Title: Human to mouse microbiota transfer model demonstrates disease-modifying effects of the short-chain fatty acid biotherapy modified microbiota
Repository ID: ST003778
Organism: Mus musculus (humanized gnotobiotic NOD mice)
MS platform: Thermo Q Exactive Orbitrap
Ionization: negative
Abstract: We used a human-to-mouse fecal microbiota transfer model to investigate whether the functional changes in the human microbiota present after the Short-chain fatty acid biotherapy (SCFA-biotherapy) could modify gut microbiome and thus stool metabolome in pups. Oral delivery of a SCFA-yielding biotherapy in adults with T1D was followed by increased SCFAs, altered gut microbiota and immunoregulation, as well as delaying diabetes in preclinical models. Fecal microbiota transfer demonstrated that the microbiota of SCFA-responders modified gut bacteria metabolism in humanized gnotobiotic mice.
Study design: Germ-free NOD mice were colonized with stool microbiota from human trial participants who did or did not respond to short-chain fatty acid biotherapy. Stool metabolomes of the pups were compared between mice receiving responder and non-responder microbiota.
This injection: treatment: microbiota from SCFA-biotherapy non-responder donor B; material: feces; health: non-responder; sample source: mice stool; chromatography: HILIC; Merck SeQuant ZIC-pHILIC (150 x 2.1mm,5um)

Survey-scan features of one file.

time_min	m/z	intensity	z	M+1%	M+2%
14.93	184.001	1.2e6	-	-	-
14.93	290.088	1.1e6	-	-	-
14.93	146.070	7.6e5	-	-	-
14.93	126.056	4.9e5	-	-	-
14.95	445.158	1.0e6	-	-	-
14.95	219.051	8.0e5	-	-	-
14.95	181.014	6.1e5	-	-	-
14.95	558.063	4.9e5	-	-	-
14.95	304.076	4.0e5	-	-	-
14.96	94.980	2.8e6	-	-	-
14.96	199.025	1.5e6	-	-	-
14.96	430.230	7.5e5	-	-	-
14.96	464.215	6.6e5	-	-	-
14.96	355.150	6.4e5	-	-	-
14.96	435.114	4.5e5	-	-	-
14.96	329.135	4.0e5	-	-	-
14.96	313.114	3.9e5	-	-	-
14.96	418.191	3.8e5	-	-	-
14.96	174.015	3.3e5	-	-	-
14.98	242.056	1.2e6	-	-	-
14.98	196.061	1.1e6	-	-	-
14.98	240.076	5.1e5	-	-	-
14.98	94.029	4.5e5	-	-	-
14.98	254.034	3.6e5	-	-	-
14.98	222.076	3.5e5	-	-	-
14.98	240.018	3.2e5	-	-	-
14.99	131.035	2.6e6	-	-	-
14.99	223.028	2.1e6	-	-	-
14.99	391.172	1.8e6	-	-	-
14.99	229.035	9.2e5	-	-	-
14.99	256.094	3.4e5	-	-	-
14.99	188.068	3.3e5	-	-	-
15.01	360.065	1.1e6	1	30	-
15.01	188.104	6.1e5	-	-	-
15.01	240.026	4.1e5	-	-	-
15.01	456.250	3.2e5	-	-	-
15.01	171.041	3.2e5	-	-	-
15.02	430.194	4.4e5	-	-	-
15.02	179.027	4.2e5	-	-	-
15.02	487.167	4.1e5	-	-	-
15.02	371.157	3.8e5	-	-	-
15.02	174.025	3.3e5	-	-	-
15.04	451.193	1.2e6	1	26	-
15.04	173.093	9.1e5	-	-	-
15.04	167.043	7.8e5	-	-	-
15.04	87.008	4.6e5	-	-	-
15.04	287.125	4.0e5	-	-	-
15.04	392.175	3.7e5	-	-	-
15.05	124.040	3.1e6	-	-	-
15.05	119.035	1.5e6	-	-	-
15.05	306.119	9.9e5	-	-	-
15.05	269.089	8.5e5	-	-	-
15.05	346.127	7.9e5	-	-	-
15.05	180.059	5.8e5	-	-	-
15.05	94.030	5.1e5	-	-	-
15.05	274.056	5.1e5	-	-	-
15.05	293.123	5.0e5	-	-	-
15.05	269.114	3.7e5	-	-	-
15.05	474.181	3.2e5	-	-	-
15.07	113.024	2.3e6	-	-	-
15.07	152.072	1.0e6	-	-	-
15.07	144.078	6.8e5	-	-	-
15.07	127.051	5.5e5	-	-	-
15.07	85.029	3.3e5	-	-	-
15.08	89.024	2.3e6	-	-	-
15.08	277.104	5.5e5	-	-	-
15.08	531.277	3.6e5	-	-	-
15.10	143.035	1.4e6	-	-	-
15.11	101.024	1.9e6	-	-	-
15.11	236.077	1.4e6	-	-	-
15.11	373.160	1.1e6	-	-	-
15.11	378.104	9.5e5	-	-	-
15.11	286.106	6.9e5	-	-	-
15.11	403.147	5.6e5	-	-	-
15.11	362.108	3.9e5	-	-	-
15.11	344.111	3.5e5	-	-	-
15.11	153.017	3.3e5	-	-	-
15.13	94.980	2.6e6	-	-	-
15.13	160.061	2.0e6	-	-	-
15.13	141.017	5.3e5	-	-	-
15.13	283.105	3.9e5	-	-	-
15.13	313.152	3.4e5	-	-	-
15.14	145.050	6.7e5	-	-	-
15.14	310.068	4.8e5	-	-	-
15.14	280.092	3.2e5	-	-	-
15.16	175.025	1.6e6	-	-	-
15.16	332.146	1.0e6	-	-	-
15.16	405.115	9.2e5	-	-	-
15.16	357.141	4.2e5	-	-	-
15.17	314.087	6.9e5	-	-	-
15.17	291.119	6.2e5	-	-	-
15.17	338.088	5.7e5	-	-	-
15.17	423.060	4.1e5	-	-	-
15.17	401.157	3.6e5	-	-	-
15.19	265.056	1.3e6	-	-	-
15.19	340.110	5.0e5	-	-	-
15.19	337.077	3.5e5	-	-	-
15.20	247.093	8.2e5	-	-	-
15.20	451.166	4.9e5	-	-	-
15.20	218.029	4.8e5	-	-	-
